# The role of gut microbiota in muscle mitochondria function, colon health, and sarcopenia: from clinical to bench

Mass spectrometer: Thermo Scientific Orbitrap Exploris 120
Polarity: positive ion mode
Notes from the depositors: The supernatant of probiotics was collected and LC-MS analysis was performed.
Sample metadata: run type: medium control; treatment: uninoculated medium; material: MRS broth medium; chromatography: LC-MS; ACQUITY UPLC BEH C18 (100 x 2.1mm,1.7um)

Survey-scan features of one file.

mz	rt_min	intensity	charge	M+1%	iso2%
641.5	0.29	5.4e7	1	40	-
642.0	0.29	4.7e7	-	-	-
520.4	0.29	2.9e7	1	31	-
619.4	0.29	2.5e7	1	41	-
649.5	0.29	2.1e7	-	-	-
619.9	0.29	1.8e7	1	28	-
476.4	0.29	1.7e7	-	-	-
627.5	0.29	1.6e7	-	-	-
628.5	0.29	1.3e7	-	-	-
650.0	0.29	1.3e7	-	-	-
636.5	0.29	1.1e7	1	43	-
640.5	0.29	1.0e7	-	-	-
1048.8	0.29	9.5e6	1	65	-
628.0	0.29	9.4e6	1	64	-
1092.8	0.29	8.7e6	-	-	-
685.5	0.31	8.3e7	1	41	-
707.5	0.31	7.3e7	1	39	18
663.5	0.31	7.1e7	1	40	-
686.0	0.31	6.9e7	1	22	-
608.5	0.31	6.6e7	-	-	-
664.0	0.31	6.1e7	1	22	-
708.0	0.31	5.4e7	-	-	-
564.4	0.31	5.2e7	-	-	-
729.5	0.31	4.7e7	1	31	-
730.0	0.31	3.4e7	-	-	-
693.5	0.31	2.4e7	-	-	-
621.5	0.31	2.0e7	1	36	-
672.0	0.31	2.0e7	-	-	-
671.5	0.31	2.0e7	-	-	-
650.5	0.31	1.8e7	-	-	-
672.5	0.31	1.8e7	1	50	-
673.0	0.31	1.5e7	-	-	-
715.5	0.31	1.5e7	-	-	-
694.0	0.31	1.5e7	1	61	-
684.5	0.31	1.5e7	-	-	-
651.5	0.31	1.3e7	-	-	-
651.0	0.31	1.3e7	-	-	-
706.5	0.31	1.2e7	-	-	-
629.5	0.31	1.2e7	-	-	-
716.0	0.31	1.2e7	-	-	-
